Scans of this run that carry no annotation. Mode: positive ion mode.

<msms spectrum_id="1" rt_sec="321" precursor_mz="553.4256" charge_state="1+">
<mzs>67.0549 81.0704 95.0859 107.0858 109.1016 119.0859 131.0857 145.1011 171.1170 553.4276</mzs>
<intensities>58 73 100 62 54 63 53 65 52 55</intensities>
</msms>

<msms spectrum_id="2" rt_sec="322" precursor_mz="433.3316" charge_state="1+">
<mzs>95.0859 107.0856 119.0857 121.1013 133.1013 135.1167 147.1168 189.1638 207.1744 215.1794</mzs>
<intensities>36 32 30 31 32 35 30 100 34 40</intensities>
</msms>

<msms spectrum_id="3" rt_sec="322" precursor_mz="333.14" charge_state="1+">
<mzs>131.0002 169.0158 174.9900 177.0209 185.0104 189.0055 199.0256 201.0055 203.0208 315.1633</mzs>
<intensities>37 30 79 27 48 100 26 24 33 52</intensities>
</msms>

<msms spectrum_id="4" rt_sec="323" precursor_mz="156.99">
<mzs>74.9381 78.9975 92.9485 97.0079 106.9923 110.0716 115.9643 116.9725 125.0026 133.9747</mzs>
<intensities>32 2 12 6 13 2 100 3 17 20</intensities>
</msms>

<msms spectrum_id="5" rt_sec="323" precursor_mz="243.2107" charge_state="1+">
<mzs>95.0860 131.0856 145.1013 147.1166 159.1168 161.1324 173.1325 187.1481 201.1638 243.2107</mzs>
<intensities>16 12 25 13 30 13 27 40 21 100</intensities>
</msms>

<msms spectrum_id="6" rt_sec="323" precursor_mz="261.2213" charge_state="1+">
<mzs>93.0703 107.0858 119.0856 121.1013 133.1012 147.1167 161.1325 187.1480 203.1793 243.2103</mzs>
<intensities>65 64 60 77 63 100 79 60 100 67</intensities>
</msms>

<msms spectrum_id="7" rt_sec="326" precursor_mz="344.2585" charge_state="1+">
<mzs>95.0860 107.0858 109.1014 119.0856 121.1013 145.1012 201.1639 227.1802 240.2320 255.2318</mzs>
<intensities>32 29 24 30 25 22 23 23 22 100</intensities>
</msms>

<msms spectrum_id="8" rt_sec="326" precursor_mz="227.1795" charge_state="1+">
<mzs>107.0858 119.0856 131.0855 143.0855 145.1012 157.1012 159.1168 171.1168 185.1326 227.1793</mzs>
<intensities>7 6 14 22 9 28 18 34 24 100</intensities>
</msms>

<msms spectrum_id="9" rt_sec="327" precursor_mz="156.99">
<mzs>74.9380 78.9975 92.9484 97.0080 106.9922 115.9642 116.9725 125.0026 133.9746 142.0776</mzs>
<intensities>31 2 10 5 9 100 2 13 22 4</intensities>
</msms>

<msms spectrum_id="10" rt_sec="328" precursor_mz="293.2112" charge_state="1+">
<mzs>81.0704 93.0701 107.0858 121.1013 145.1010 159.1167 187.1482 215.1427 219.1743 233.1531</mzs>
<intensities>47 40 44 48 48 56 53 100 73 54</intensities>
</msms>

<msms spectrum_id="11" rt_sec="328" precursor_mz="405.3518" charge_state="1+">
<mzs>95.0859 107.0858 109.1015 119.0857 121.1013 163.1480 187.1481 201.1637 215.1796 405.3518</mzs>
<intensities>52 33 38 31 37 30 31 67 34 100</intensities>
</msms>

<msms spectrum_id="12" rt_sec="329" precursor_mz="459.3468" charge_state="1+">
<mzs>81.0704 95.0859 107.0858 109.1014 119.0858 121.1014 133.1012 135.1171 147.1167 173.1317</mzs>
<intensities>45 100 59 60 38 60 45 46 40 50</intensities>
</msms>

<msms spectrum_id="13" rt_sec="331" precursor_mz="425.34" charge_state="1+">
<mzs>95.0859 107.0858 109.1014 121.1012 133.1011 147.1168 175.1480 189.1638 203.1795 221.1534</mzs>
<intensities>100 57 57 73 44 48 82 59 84 57</intensities>
</msms>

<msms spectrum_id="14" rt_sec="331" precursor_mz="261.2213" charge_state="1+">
<mzs>95.0858 107.0857 119.0856 121.1012 135.1167 147.1165 175.1479 187.1480 203.1792 243.2104</mzs>
<intensities>88 70 62 100 78 54 86 58 79 65</intensities>
</msms>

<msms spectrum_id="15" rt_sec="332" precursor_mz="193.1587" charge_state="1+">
<mzs>93.0703 95.0495 107.0858 109.0650 109.1014 119.0857 133.1013 135.1168 175.1481 193.1586</mzs>
<intensities>45 36 54 100 34 42 43 88 90 93</intensities>
</msms>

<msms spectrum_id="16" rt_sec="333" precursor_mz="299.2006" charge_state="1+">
<mzs>147.0801 173.0960 187.1116 197.0957 199.1116 201.1270 211.1116 213.1272 225.1270 281.1899</mzs>
<intensities>16 58 45 17 38 23 58 100 23 24</intensities>
</msms>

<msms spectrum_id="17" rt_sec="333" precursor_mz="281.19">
<mzs>95.0859 109.1014 173.0959 185.0963 187.1116 197.0958 211.1115 225.1271 239.1427 281.1900</mzs>
<intensities>49 43 53 22 37 34 100 62 39 82</intensities>
</msms>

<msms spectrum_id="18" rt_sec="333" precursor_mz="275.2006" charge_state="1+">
<mzs>67.0548 93.0703 95.0859 105.0701 107.0858 119.0856 133.1012 147.1167 149.0959 275.2009</mzs>
<intensities>53 51 52 81 61 90 100 77 76 91</intensities>
</msms>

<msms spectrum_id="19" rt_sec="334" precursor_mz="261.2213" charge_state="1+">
<mzs>69.0704 81.0703 93.0701 95.0859 107.0857 121.1014 135.1169 147.1167 161.1323 203.1793</mzs>
<intensities>58 70 59 76 69 75 72 65 64 100</intensities>
</msms>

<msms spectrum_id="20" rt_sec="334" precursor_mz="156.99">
<mzs>74.9380 78.9975 92.9484 97.0079 106.9922 115.9642 116.9729 125.0026 133.9746</mzs>
<intensities>31 2 10 4 10 100 2 13 20</intensities>
</msms>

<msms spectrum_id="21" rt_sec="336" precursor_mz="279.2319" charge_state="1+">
<mzs>67.0548 69.0704 81.0703 93.0703 95.0859 107.0858 109.1014 111.1170 121.1014 149.0233</mzs>
<intensities>19 41 27 10 25 19 19 100 14 16</intensities>
</msms>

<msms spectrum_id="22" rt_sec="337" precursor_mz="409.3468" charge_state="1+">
<mzs>81.0704 95.0859 107.0859 109.1015 121.1013 123.1174 135.1170 149.1326 161.1324 163.1485</mzs>
<intensities>67 100 75 71 81 45 61 51 50 53</intensities>
</msms>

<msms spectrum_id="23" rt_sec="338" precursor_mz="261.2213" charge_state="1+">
<mzs>95.0860 107.0857 109.1014 121.1013 133.1012 135.1168 147.1168 187.1479 203.1796 243.2105</mzs>
<intensities>59 65 76 100 55 61 71 57 82 91</intensities>
</msms>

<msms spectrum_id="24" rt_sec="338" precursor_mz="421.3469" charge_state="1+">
<mzs>69.0705 95.0859 107.0860 109.1014 121.1015 123.1171 161.1323 167.1428 175.1480 267.2106</mzs>
<intensities>53 58 50 44 49 45 97 100 43 58</intensities>
</msms>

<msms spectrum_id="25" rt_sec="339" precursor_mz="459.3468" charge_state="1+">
<mzs>95.0858 107.0857 109.1015 121.1013 133.1012 135.1165 147.1171 161.1325 163.1118 209.1521</mzs>
<intensities>100 78 100 96 59 83 51 50 50 49</intensities>
</msms>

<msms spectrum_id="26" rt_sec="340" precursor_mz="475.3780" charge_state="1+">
<mzs>63.9672 95.0859 107.0857 109.1014 121.1014 135.1169 149.1325 175.1478 177.1638 203.1797</mzs>
<intensities>54 100 60 92 75 53 54 51 73 46</intensities>
</msms>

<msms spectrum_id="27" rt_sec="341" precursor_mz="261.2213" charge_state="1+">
<mzs>81.0704 93.0703 95.0859 107.0858 121.1012 135.1168 147.1169 173.1325 243.2105 261.2211</mzs>
<intensities>73 93 79 96 98 88 53 54 100 56</intensities>
</msms>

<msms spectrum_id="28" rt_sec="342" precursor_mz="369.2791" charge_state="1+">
<mzs>81.0704 95.0859 105.0701 107.0858 109.1014 121.1013 133.1011 135.1168 147.1168 159.1168</mzs>
<intensities>73 100 65 88 100 98 77 65 66 70</intensities>
</msms>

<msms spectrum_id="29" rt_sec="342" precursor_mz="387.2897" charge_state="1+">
<mzs>69.0705 81.0704 95.0859 107.0859 109.1015 119.0858 121.1013 133.1012 135.1171 159.1169</mzs>
<intensities>56 69 100 59 99 46 59 59 66 45</intensities>
</msms>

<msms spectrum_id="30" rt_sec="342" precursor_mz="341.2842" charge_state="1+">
<mzs>95.0859 107.0859 109.1014 121.1013 135.1169 145.1011 159.1168 173.1325 255.2107 341.2839</mzs>
<intensities>52 47 50 49 51 50 56 46 100 46</intensities>
</msms>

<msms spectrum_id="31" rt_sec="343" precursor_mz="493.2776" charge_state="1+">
<mzs>353.1925 391.2091 392.2108 409.2183</mzs>
<intensities>9 100 11 6</intensities>
</msms>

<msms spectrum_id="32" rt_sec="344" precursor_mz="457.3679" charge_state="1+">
<mzs>95.0859 109.1014 119.0856 121.1013 135.1170 189.1636 231.1742 285.2209 439.3578 457.3689</mzs>
<intensities>61 60 57 50 65 82 100 53 69 76</intensities>
</msms>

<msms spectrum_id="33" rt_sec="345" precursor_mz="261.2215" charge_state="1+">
<mzs>81.0703 93.0702 95.0860 107.0858 109.1014 121.1013 135.1171 161.1325 203.1799 243.2108</mzs>
<intensities>77 85 79 82 53 100 68 52 54 95</intensities>
</msms>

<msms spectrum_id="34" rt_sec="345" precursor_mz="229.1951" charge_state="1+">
<mzs>109.1013 121.1013 131.0856 133.1011 145.1011 147.1168 159.1168 173.1324 187.1480 229.1950</mzs>
<intensities>9 13 12 11 18 25 67 66 20 100</intensities>
</msms>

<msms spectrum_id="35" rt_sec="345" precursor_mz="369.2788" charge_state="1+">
<mzs>81.0703 95.0858 107.0856 109.1013 119.0855 121.1014 133.1013 145.1009 147.1164 159.1166</mzs>
<intensities>80 97 72 100 58 74 68 62 71 70</intensities>
</msms>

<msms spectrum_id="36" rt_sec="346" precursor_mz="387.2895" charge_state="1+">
<mzs>69.0705 81.0704 95.0859 107.0858 109.1013 119.0854 121.1012 133.1014 135.1166 159.1168</mzs>
<intensities>70 75 100 66 96 57 56 70 64 57</intensities>
</msms>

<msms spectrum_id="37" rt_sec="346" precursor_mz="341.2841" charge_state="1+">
<mzs>95.0857 105.0701 107.0858 109.1015 121.1013 135.1167 145.1011 159.1167 173.1323 255.2105</mzs>
<intensities>49 48 48 63 47 48 52 64 52 100</intensities>
</msms>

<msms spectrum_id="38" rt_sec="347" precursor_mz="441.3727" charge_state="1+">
<mzs>63.9729 81.0704 95.0859 107.0858 109.1015 121.1012 123.1170 135.1169 147.1167 161.1324</mzs>
<intensities>49 55 100 73 86 69 50 66 45 59</intensities>
</msms>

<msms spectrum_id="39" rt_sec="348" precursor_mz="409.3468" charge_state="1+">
<mzs>95.0858 107.0858 109.1014 121.1013 149.1324 163.1479 175.1480 177.1637 203.1793 205.1585</mzs>
<intensities>88 69 48 59 68 45 42 78 100 53</intensities>
</msms>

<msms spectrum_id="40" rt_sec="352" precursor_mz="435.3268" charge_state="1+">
<mzs>119.0858 145.1013 159.1166 173.1324 185.1325 187.1481 189.1640 199.1482 201.1637 213.1638</mzs>
<intensities>28 19 29 16 17 17 22 63 100 40</intensities>
</msms>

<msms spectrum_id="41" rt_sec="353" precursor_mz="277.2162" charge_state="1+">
<mzs>67.0548 79.0547 81.0704 93.0703 95.0858 107.0858 121.1014 135.1169 149.1325 235.1692</mzs>
<intensities>29 46 48 100 39 65 60 53 24 61</intensities>
</msms>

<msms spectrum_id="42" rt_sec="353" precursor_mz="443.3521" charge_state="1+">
<mzs>95.0859 107.0858 109.1014 121.1015 135.1168 175.1483 189.1637 231.1744 425.3414 443.3524</mzs>
<intensities>100 59 62 70 55 66 55 99 72 56</intensities>
</msms>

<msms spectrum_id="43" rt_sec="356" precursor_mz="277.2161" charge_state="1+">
<mzs>67.0548 69.0704 79.0547 81.0339 81.0703 93.0702 95.0494 95.0858 107.0857 277.2157</mzs>
<intensities>74 64 64 64 81 100 61 45 67 44</intensities>
</msms>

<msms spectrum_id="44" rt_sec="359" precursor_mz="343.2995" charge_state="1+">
<mzs>81.0703 95.0858 107.0857 109.1013 121.1013 123.1170 135.1169 137.1323 149.1324 161.1325</mzs>
<intensities>64 100 39 70 49 44 38 44 36 28</intensities>
</msms>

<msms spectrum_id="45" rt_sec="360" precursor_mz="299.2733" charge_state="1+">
<mzs>81.0704 95.0859 109.1014 121.1012 123.1169 147.1166 161.1323 189.1636 203.1794 299.2730</mzs>
<intensities>43 100 76 39 39 44 50 41 41 69</intensities>
</msms>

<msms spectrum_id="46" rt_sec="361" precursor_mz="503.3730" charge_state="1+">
<mzs>95.0859 107.0860 109.1014 121.1014 135.1167 149.1325 163.1480 175.1480 231.2106 257.2262</mzs>
<intensities>29 22 25 49 24 43 100 64 21 50</intensities>
</msms>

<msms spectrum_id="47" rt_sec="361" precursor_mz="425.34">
<mzs>81.0703 95.0858 107.0857 109.1013 121.1012 135.1167 147.1166 149.1324 163.1479 175.1479</mzs>
<intensities>58 100 62 90 75 62 57 52 74 55</intensities>
</msms>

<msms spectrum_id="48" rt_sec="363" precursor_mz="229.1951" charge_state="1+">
<mzs>95.0859 107.0858 119.0857 121.1013 145.1012 147.1168 159.1168 173.1325 187.1481 229.1951</mzs>
<intensities>12 12 11 14 20 17 58 58 18 100</intensities>
</msms>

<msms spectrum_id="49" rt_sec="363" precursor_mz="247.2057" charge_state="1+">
<mzs>95.0859 107.0858 119.0857 121.1013 123.0806 159.1168 173.1324 175.1481 229.1950 247.2055</mzs>
<intensities>41 33 25 24 82 46 55 75 100 47</intensities>
</msms>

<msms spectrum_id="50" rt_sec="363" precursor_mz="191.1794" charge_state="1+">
<mzs>69.0704 81.0703 93.0703 95.0859 107.0858 109.1014 121.1013 135.1168 149.1324 191.1793</mzs>
<intensities>22 53 40 99 57 88 97 100 32 88</intensities>
</msms>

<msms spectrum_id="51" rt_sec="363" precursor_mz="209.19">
<mzs>81.0704 93.0702 95.0859 107.0858 109.1014 117.9597 121.1013 135.1168 149.1324 191.1793</mzs>
<intensities>41 12 95 17 100 37 49 51 14 55</intensities>
</msms>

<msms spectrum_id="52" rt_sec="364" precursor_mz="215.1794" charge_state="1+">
<mzs>119.0857 121.1011 131.0855 145.1012 147.1167 159.1167 173.1324 186.1400 187.1480 215.1793</mzs>
<intensities>6 5 7 11 6 30 17 6 6 100</intensities>
</msms>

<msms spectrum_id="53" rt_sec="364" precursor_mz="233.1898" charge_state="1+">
<mzs>105.0701 119.0856 123.0804 145.1010 159.1166 161.1322 173.1324 215.1791 216.1825 233.1893</mzs>
<intensities>10 11 10 12 26 77 14 100 10 11</intensities>
</msms>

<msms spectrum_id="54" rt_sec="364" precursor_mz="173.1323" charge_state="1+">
<mzs>105.0700 117.0699 119.0854 131.0854 143.0851 144.0932 145.1010 158.1088 159.1120 173.1323</mzs>
<intensities>2 3 3 20 2 5 21 23 2 100</intensities>
</msms>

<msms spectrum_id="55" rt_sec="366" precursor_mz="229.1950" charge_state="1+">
<mzs>95.0859 121.1014 131.0855 133.1010 145.1012 147.1167 159.1168 173.1324 187.1481 229.1950</mzs>
<intensities>11 14 11 10 17 16 58 54 17 100</intensities>
</msms>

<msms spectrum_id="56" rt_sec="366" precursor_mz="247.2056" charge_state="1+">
<mzs>95.0858 107.0858 119.0856 121.1013 123.0805 159.1166 173.1324 175.1481 229.1949 247.2056</mzs>
<intensities>46 32 35 30 79 53 61 97 100 51</intensities>
</msms>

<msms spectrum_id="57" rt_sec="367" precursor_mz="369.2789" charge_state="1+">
<mzs>69.0704 81.0704 93.0702 95.0859 107.0858 109.1014 121.1013 123.1170 133.1010 149.0597</mzs>
<intensities>38 62 34 100 37 61 35 34 29 34</intensities>
</msms>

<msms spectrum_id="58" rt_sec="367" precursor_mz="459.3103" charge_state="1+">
<mzs>81.0702 95.0858 109.1012 121.1012 133.1010 149.1322 159.1169 171.1166 173.1324 187.1481</mzs>
<intensities>33 53 38 49 39 31 39 41 100 88</intensities>
</msms>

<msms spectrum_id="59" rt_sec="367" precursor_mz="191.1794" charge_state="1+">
<mzs>69.0705 81.0704 93.0703 95.0859 107.0858 109.1015 121.1014 135.1168 149.1324 191.1794</mzs>
<intensities>31 36 34 86 53 65 94 100 29 91</intensities>
</msms>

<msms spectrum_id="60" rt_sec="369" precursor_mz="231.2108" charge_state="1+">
<mzs>95.0859 107.0858 109.1014 121.1013 123.1168 135.1168 147.1168 161.1325 175.1480 231.2105</mzs>
<intensities>44 31 69 58 46 40 34 54 52 100</intensities>
</msms>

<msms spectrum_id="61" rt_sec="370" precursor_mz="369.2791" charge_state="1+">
<mzs>69.0704 81.0704 95.0858 107.0857 109.1013 119.0856 121.1012 147.1167 159.1167 161.1325</mzs>
<intensities>70 81 100 66 87 57 68 62 67 56</intensities>
</msms>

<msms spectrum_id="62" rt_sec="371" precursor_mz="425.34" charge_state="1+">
<mzs>81.0703 95.0859 107.0858 109.1014 119.0856 121.1012 123.1169 161.1325 163.1480 189.1638</mzs>
<intensities>49 100 59 88 53 63 53 51 48 54</intensities>
</msms>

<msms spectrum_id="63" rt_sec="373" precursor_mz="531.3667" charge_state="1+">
<mzs>64.0103 64.0140 125.0566 194.1280 263.1625 331.2240 347.2184 399.2873 499.3393 531.3633</mzs>
<intensities>27 58 8 12 100 97 7 82 8 34</intensities>
</msms>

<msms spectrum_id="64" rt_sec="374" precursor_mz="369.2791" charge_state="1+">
<mzs>64.0225 69.0705 81.0703 95.0858 107.0857 109.1012 119.0856 145.1008 147.1168 159.1166</mzs>
<intensities>49 51 78 100 58 87 57 48 51 58</intensities>
</msms>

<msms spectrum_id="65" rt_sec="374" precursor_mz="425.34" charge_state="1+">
<mzs>81.0704 95.0859 107.0858 109.1014 119.0856 121.1012 133.1010 135.1167 147.1167 161.1324</mzs>
<intensities>63 100 70 82 38 67 41 49 44 51</intensities>
</msms>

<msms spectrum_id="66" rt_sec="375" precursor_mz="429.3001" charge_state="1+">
<mzs>81.0704 95.0859 105.0703 107.0858 109.1014 121.1013 133.1013 135.1169 149.0598 159.1170</mzs>
<intensities>74 100 66 82 100 93 63 73 65 57</intensities>
</msms>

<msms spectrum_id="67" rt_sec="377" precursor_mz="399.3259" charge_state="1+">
<mzs>81.0703 95.0859 107.0858 109.1015 121.1013 133.1013 135.1168 147.1166 149.1324 191.1794</mzs>
<intensities>46 100 41 48 39 28 50 28 42 57</intensities>
</msms>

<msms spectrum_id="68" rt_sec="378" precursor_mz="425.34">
<mzs>81.0704 95.0859 107.0858 109.1015 121.1013 135.1170 147.1168 149.1325 161.1325 163.1479</mzs>
<intensities>56 100 55 93 71 54 50 57 42 45</intensities>
</msms>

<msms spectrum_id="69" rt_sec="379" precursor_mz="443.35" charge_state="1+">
<mzs>81.0703 95.0859 107.0858 109.1014 121.1014 135.1170 149.1325 163.1481 175.1481 189.1636</mzs>
<intensities>31 49 39 45 52 33 36 100 59 50</intensities>
</msms>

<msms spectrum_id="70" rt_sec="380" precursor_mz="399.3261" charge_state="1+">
<mzs>81.0704 95.0858 107.0857 109.1014 121.1013 135.1168 147.1170 177.1275 191.1790 381.3151</mzs>
<intensities>66 100 44 61 64 73 45 54 56 51</intensities>
</msms>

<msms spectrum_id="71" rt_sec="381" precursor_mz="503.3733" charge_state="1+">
<mzs>93.0701 95.0858 107.0858 109.1012 121.1012 133.1009 135.1167 147.1169 161.1322 177.1634</mzs>
<intensities>26 45 28 38 44 32 100 29 23 30</intensities>
</msms>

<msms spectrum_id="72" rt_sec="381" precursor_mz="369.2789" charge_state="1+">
<mzs>69.0704 81.0703 95.0858 107.0858 109.1014 119.0856 121.1013 159.1167 323.2733 369.2787</mzs>
<intensities>59 67 100 62 80 47 57 50 48 49</intensities>
</msms>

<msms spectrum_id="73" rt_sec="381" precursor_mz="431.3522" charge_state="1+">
<mzs>81.0703 95.0859 107.0855 109.1014 121.1012 123.1166 133.1011 135.1169 147.1170 203.1797</mzs>
<intensities>52 100 46 95 49 38 30 42 31 37</intensities>
</msms>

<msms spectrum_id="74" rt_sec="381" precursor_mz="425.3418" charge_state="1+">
<mzs>81.0703 95.0858 107.0857 109.1013 119.0856 121.1012 123.1168 135.1167 137.1324 161.1323</mzs>
<intensities>69 100 50 71 46 58 41 50 43 43</intensities>
</msms>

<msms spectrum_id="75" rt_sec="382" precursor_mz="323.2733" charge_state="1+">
<mzs>81.0703 95.0858 131.0855 133.1011 145.1011 159.1167 211.1478 239.1792 267.2103 323.2730</mzs>
<intensities>21 24 27 34 28 19 20 18 26 100</intensities>
</msms>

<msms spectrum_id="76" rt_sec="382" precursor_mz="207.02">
<mzs>95.0859 105.0702 115.9643 116.9727 119.0859 133.1016 133.9748 161.1325 184.0018 189.1635</mzs>
<intensities>3 3 100 3 4 2 23 24 3 3</intensities>
</msms>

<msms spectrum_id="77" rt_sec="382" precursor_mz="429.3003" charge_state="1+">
<mzs>81.0704 95.0860 107.0858 109.1014 121.1014 127.1119 133.1013 135.1169 147.1167 159.1171</mzs>
<intensities>89 100 79 97 91 62 70 68 61 73</intensities>
</msms>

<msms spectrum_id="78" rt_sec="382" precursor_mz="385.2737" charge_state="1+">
<mzs>79.0547 81.0702 95.0858 105.0701 107.0857 109.1013 121.1014 133.0648 151.0750 179.0701</mzs>
<intensities>25 23 31 36 43 22 18 32 22 100</intensities>
</msms>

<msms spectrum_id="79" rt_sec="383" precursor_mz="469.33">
<mzs>81.0703 95.0858 107.0857 121.0649 121.1013 135.1168 149.0959 159.1168 177.1271 409.3112</mzs>
<intensities>26 48 35 31 31 33 100 30 56 66</intensities>
</msms>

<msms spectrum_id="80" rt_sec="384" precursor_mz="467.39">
<mzs>81.0704 95.0860 107.0858 109.1015 121.1013 135.1169 147.1168 161.1326 163.1481 175.1482</mzs>
<intensities>64 88 72 100 68 67 45 38 48 42</intensities>
</msms>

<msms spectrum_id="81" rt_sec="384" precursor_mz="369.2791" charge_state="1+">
<mzs>69.0705 81.0704 93.0703 95.0859 107.0859 109.1014 121.1013 123.1168 159.1168 323.2722</mzs>
<intensities>63 77 47 100 59 87 56 49 52 52</intensities>
</msms>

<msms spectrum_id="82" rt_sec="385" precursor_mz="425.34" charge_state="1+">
<mzs>81.0704 95.0859 107.0858 109.1014 119.0857 121.1013 133.1013 135.1168 161.1324 173.1324</mzs>
<intensities>56 97 100 92 60 70 63 55 96 56</intensities>
</msms>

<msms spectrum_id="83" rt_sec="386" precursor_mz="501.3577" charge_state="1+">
<mzs>81.0704 95.0857 107.0860 109.1013 119.0858 121.1012 135.1169 161.1322 163.1482 255.2105</mzs>
<intensities>24 42 32 46 25 100 52 24 27 23</intensities>
</msms>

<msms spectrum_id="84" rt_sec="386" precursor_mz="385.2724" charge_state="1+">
<mzs>81.0703 95.0858 105.0700 107.0854 109.1012 119.0854 121.1011 133.1009 135.1164 385.2704</mzs>
<intensities>12 17 9 9 8 9 9 9 9 100</intensities>
</msms>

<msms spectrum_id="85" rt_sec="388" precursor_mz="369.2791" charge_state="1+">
<mzs>69.0705 81.0703 95.0859 107.0857 109.1014 119.0857 121.1013 145.1011 159.1168 369.2793</mzs>
<intensities>49 72 100 49 77 37 42 40 38 39</intensities>
</msms>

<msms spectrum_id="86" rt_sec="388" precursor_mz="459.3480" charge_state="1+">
<mzs>81.0704 95.0859 107.0858 109.1015 121.1013 123.1169 135.1169 161.1324 163.1482 189.1637</mzs>
<intensities>42 79 60 71 100 46 65 39 77 55</intensities>
</msms>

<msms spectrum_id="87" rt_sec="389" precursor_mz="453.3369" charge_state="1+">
<mzs>95.0860 107.0858 109.1013 121.1014 133.1012 135.1168 147.1168 161.1324 173.1325 175.1481</mzs>
<intensities>65 72 60 60 52 46 55 100 43 71</intensities>
</msms>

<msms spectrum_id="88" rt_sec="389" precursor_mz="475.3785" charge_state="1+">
<mzs>81.0704 95.0858 107.0857 109.1014 121.1013 135.1168 147.1166 161.1321 175.1481 221.1535</mzs>
<intensities>39 83 54 100 60 31 30 32 56 51</intensities>
</msms>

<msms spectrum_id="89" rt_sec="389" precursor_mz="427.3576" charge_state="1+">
<mzs>81.0704 95.0860 107.0860 109.1015 121.1016 123.1170 135.1170 147.1167 161.1324 175.1484</mzs>
<intensities>54 100 56 85 66 45 50 44 48 43</intensities>
</msms>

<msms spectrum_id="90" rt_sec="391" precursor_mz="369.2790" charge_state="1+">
<mzs>69.0705 81.0702 95.0859 107.0856 109.1014 119.0856 121.1010 133.1012 145.1006 159.1166</mzs>
<intensities>58 90 100 68 77 51 63 51 47 57</intensities>
</msms>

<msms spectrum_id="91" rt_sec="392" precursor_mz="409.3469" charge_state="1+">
<mzs>81.0703 95.0859 107.0858 109.1014 119.0857 121.1012 133.1010 135.1169 147.1169 161.1323</mzs>
<intensities>54 100 50 76 44 60 49 46 44 49</intensities>
</msms>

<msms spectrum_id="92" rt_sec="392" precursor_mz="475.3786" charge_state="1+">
<mzs>81.0704 95.0859 107.0859 109.1016 121.1015 133.1009 135.1170 161.1327 175.1482 221.1536</mzs>
<intensities>35 76 43 100 53 26 30 28 29 53</intensities>
</msms>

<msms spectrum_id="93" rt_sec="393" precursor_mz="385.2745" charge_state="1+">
<mzs>81.0705 93.0704 95.0860 105.0704 107.0860 109.1016 119.0857 121.1015 133.1013 161.1325</mzs>
<intensities>90 56 100 66 75 69 64 59 46 59</intensities>
</msms>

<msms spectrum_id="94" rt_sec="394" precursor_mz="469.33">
<mzs>64.0590 81.0704 95.0858 109.1014 121.1012 123.1172 135.1169 137.1322 437.3021 469.3305</mzs>
<intensities>41 44 94 100 42 27 23 45 41 48</intensities>
</msms>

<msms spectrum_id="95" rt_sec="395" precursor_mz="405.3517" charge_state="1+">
<mzs>81.0703 95.0859 107.0858 109.1013 123.1168 149.1323 173.1322 187.1479 267.2104 405.3515</mzs>
<intensities>35 64 38 55 35 44 35 36 52 100</intensities>
</msms>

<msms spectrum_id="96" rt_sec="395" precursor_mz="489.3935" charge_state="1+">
<mzs>81.0703 95.0859 107.0856 109.1014 121.1013 135.1167 149.1323 163.1480 175.1479 177.1634</mzs>
<intensities>30 49 38 40 38 72 41 100 47 35</intensities>
</msms>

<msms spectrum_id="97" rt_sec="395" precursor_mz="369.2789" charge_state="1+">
<mzs>69.0705 81.0703 95.0858 107.0858 109.1014 119.0856 121.1012 147.1167 213.1634 323.2733</mzs>
<intensities>61 74 100 49 85 41 48 53 42 61</intensities>
</msms>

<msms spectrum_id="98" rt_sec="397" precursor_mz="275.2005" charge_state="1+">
<mzs>81.0703 91.0546 105.0701 107.0858 119.0856 133.1011 145.1010 147.1167 149.0958 275.2003</mzs>
<intensities>44 42 76 41 76 97 48 59 47 100</intensities>
</msms>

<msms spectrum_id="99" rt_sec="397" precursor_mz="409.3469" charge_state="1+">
<mzs>81.0704 95.0859 107.0857 109.1014 119.0856 121.1013 135.1168 161.1325 163.1477 189.1636</mzs>
<intensities>44 100 48 51 37 48 33 34 36 35</intensities>
</msms>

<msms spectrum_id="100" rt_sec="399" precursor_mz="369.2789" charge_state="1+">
<mzs>69.0704 81.0703 95.0858 107.0856 109.1013 121.1012 123.1168 133.1010 147.1165 323.2728</mzs>
<intensities>50 64 100 47 68 38 34 33 33 34</intensities>
</msms>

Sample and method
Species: Euphorbiaceae
Mass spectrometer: Q-Exactive Plus
Preparation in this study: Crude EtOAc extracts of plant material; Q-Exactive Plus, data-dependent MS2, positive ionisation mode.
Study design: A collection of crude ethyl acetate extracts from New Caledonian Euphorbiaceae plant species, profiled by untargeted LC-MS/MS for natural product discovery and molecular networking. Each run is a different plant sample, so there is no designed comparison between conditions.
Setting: New Caledonia
Material: plant crude extract
Extract: ethyl acetate
Method: Q-Exactive Plus, ddMS2, positive mode
Study: New Caledonian Euphorbiaceae part1
Repository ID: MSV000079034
